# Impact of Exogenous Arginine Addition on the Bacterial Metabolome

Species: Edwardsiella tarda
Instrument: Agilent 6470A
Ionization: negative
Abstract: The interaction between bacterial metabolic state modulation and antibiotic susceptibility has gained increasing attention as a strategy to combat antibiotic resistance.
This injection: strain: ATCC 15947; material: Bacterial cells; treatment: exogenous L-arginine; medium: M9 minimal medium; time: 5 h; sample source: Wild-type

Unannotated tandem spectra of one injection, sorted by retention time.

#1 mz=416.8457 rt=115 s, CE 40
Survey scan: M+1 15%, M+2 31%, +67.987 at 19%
++ (5-25%): [67.296, 80.549, 88.400, 97.506, 98.745, 138.628, 162.933, 218.225, 288.426]
+++ (25-60%): [99.924]
++++ (60-100%): [220.732]

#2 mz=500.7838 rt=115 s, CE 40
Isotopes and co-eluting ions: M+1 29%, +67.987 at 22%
+++ (25-60%): [146.938, 224.812, 224.835, 352.856]
++++ (60-100%): [218.212, 218.223]

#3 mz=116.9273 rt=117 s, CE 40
+ (0-5%): [100.925]
++ (5-25%): [99.925]
++++ (60-100%): [116.928]

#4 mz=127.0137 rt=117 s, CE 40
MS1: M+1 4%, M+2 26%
+ (0-5%): [51.009, 58.915]
++ (5-25%): [86.023, 99.007]
++++ (60-100%): [127.014]

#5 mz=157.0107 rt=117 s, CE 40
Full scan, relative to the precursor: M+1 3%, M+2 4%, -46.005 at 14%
+ (0-5%): [125.872]
++++ (60-100%): [89.023]

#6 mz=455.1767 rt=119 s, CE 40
++++ (60-100%): [53.001, 67.087, 217.910, 375.941, 441.060]

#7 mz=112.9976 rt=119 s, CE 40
++++ (60-100%): [68.995]

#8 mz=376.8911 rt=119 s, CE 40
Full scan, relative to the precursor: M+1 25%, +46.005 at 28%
++ (5-25%): [65.582, 72.272]
+++ (25-60%): [99.924]
++++ (60-100%): [220.124]

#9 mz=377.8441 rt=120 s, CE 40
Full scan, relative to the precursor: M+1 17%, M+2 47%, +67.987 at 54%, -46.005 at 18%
++ (5-25%): [366.083]
+++ (25-60%): [99.925, 103.919, 172.862]
++++ (60-100%): [220.989]

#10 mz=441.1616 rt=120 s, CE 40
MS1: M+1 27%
++ (5-25%): [55.461, 71.247, 73.849, 164.351, 350.562, 350.613, 420.556]
++++ (60-100%): [219.518]

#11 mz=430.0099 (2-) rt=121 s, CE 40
++ (5-25%): [71.987, 73.729, 74.306, 119.542, 144.723, 150.947]
++++ (60-100%): [78.958, 220.460]

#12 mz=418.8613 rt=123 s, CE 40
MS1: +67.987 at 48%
+++ (25-60%): [125.135, 130.888, 406.340]
++++ (60-100%): [219.259]

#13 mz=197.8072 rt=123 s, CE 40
+ (0-5%): [61.987, 112.984]
++ (5-25%): [87.924, 122.893, 123.901, 141.911, 142.946, 169.906]
+++ (25-60%): [103.919, 160.841]
++++ (60-100%): [162.838, 197.807]

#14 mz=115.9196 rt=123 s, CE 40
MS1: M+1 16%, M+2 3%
++++ (60-100%): [99.925, 115.920]

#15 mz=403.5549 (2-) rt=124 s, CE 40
++ (5-25%): [60.102, 67.662, 94.754, 95.654, 103.919, 134.046, 195.650, 198.940, 217.767, 218.940, 218.956, 218.993, 225.619, 261.887, 265.140, 385.177, 713.208]
+++ (25-60%): [224.820, 267.233]
++++ (60-100%): [78.958]

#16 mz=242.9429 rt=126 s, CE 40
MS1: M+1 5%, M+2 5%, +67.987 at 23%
+ (0-5%): [134.894, 181.968]
++ (5-25%): [68.995, 112.984, 116.927, 118.965, 122.893]
+++ (25-60%): [220.103]
++++ (60-100%): [146.960, 174.955]

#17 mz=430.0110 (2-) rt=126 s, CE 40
++ (5-25%): [68.002, 70.876, 84.147, 99.644, 103.762, 126.262, 139.228, 157.325, 221.713]
+++ (25-60%): [221.739]
++++ (60-100%): [78.958]

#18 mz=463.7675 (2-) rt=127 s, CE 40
++ (5-25%): [79.334, 85.491, 101.840, 164.016, 183.813, 253.033, 283.801, 325.515, 374.427, 641.347, 857.360]
++++ (60-100%): [221.436, 267.233]

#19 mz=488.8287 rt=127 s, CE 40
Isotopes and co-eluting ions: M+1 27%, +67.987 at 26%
+++ (25-60%): [68.725, 71.437, 87.153, 129.455, 146.938, 220.642, 261.538, 352.856]
++++ (60-100%): [220.667]

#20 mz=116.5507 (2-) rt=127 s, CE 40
++++ (60-100%): [99.925]

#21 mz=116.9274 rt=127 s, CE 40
+ (0-5%): [100.925]
++ (5-25%): [99.925]
++++ (60-100%): [116.928]

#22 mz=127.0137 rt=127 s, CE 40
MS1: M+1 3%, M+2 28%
+ (0-5%): [71.013]
++ (5-25%): [83.013, 86.023, 100.039]
++++ (60-100%): [127.014]

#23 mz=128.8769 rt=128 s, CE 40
+++ (25-60%): [61.987, 71.012, 84.983, 92.876, 101.023]
++++ (60-100%): [68.997, 85.028, 99.925, 128.877]

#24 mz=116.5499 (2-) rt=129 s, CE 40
++ (5-25%): [219.988]
++++ (60-100%): [99.925]

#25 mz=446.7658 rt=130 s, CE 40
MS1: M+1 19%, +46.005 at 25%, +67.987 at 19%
++ (5-25%): [122.043]
+++ (25-60%): [99.924, 122.132, 172.862, 255.079]
++++ (60-100%): [221.872]

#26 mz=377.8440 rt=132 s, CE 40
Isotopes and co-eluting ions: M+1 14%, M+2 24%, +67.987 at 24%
+++ (25-60%): [61.066, 160.061]
++++ (60-100%): [78.104, 81.978, 99.925, 172.862]

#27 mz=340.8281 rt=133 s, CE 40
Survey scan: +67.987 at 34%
++ (5-25%): [57.007, 104.896, 132.959]
++++ (60-100%): [218.220]

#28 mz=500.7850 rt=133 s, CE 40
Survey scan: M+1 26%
++ (5-25%): [53.710, 124.402, 149.299, 159.099, 431.010]
++++ (60-100%): [218.428]

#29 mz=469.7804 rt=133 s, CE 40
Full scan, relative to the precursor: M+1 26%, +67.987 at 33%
+++ (25-60%): [51.139, 53.528, 58.651, 63.104, 67.745, 69.842, 117.329, 146.676, 221.595, 224.832, 252.384, 305.885]
++++ (60-100%): [218.428, 224.811]

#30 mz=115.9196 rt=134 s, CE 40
++++ (60-100%): [99.925, 115.920]

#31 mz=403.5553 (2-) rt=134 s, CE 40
++ (5-25%): [61.149, 62.263, 66.358, 97.974, 99.924, 267.205, 276.229, 278.699, 438.870, 672.073, 709.702, 761.570]
+++ (25-60%): [134.046, 243.881]
++++ (60-100%): [78.958, 221.291, 267.232]

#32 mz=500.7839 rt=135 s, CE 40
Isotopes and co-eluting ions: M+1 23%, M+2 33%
+++ (25-60%): [132.148, 218.269, 224.807, 285.098, 459.729]
++++ (60-100%): [218.165, 218.221, 224.828]

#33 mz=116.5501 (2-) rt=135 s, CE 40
++++ (60-100%): [99.925]

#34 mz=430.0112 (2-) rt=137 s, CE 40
++ (5-25%): [68.585, 69.167, 74.915, 75.323, 84.438, 221.592, 230.856, 269.593, 338.023, 355.553, 366.930, 530.752, 751.000]
+++ (25-60%): [221.566]
++++ (60-100%): [78.958]

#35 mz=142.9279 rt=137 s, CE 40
+++ (25-60%): [74.104, 99.925, 113.924, 128.147]
++++ (60-100%): [75.008]

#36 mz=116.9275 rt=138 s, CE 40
+ (0-5%): [100.925]
++ (5-25%): [99.925]
++++ (60-100%): [116.928]

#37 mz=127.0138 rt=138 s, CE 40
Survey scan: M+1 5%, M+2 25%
+ (0-5%): [85.028, 90.920, 121.998]
++ (5-25%): [82.945, 86.024, 99.007]
++++ (60-100%): [127.013]

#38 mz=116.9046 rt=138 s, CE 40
++ (5-25%): [100.925, 116.903]
++++ (60-100%): [99.925]

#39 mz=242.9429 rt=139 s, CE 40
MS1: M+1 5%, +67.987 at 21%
+ (0-5%): [61.987, 80.907]
++ (5-25%): [78.958, 110.907, 112.984, 118.965, 196.233]
++++ (60-100%): [146.960, 174.955]

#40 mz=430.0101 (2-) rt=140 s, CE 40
++ (5-25%): [75.920, 102.845, 122.661, 147.879, 173.616, 208.248, 459.647, 838.872]
++++ (60-100%): [78.958, 218.913]
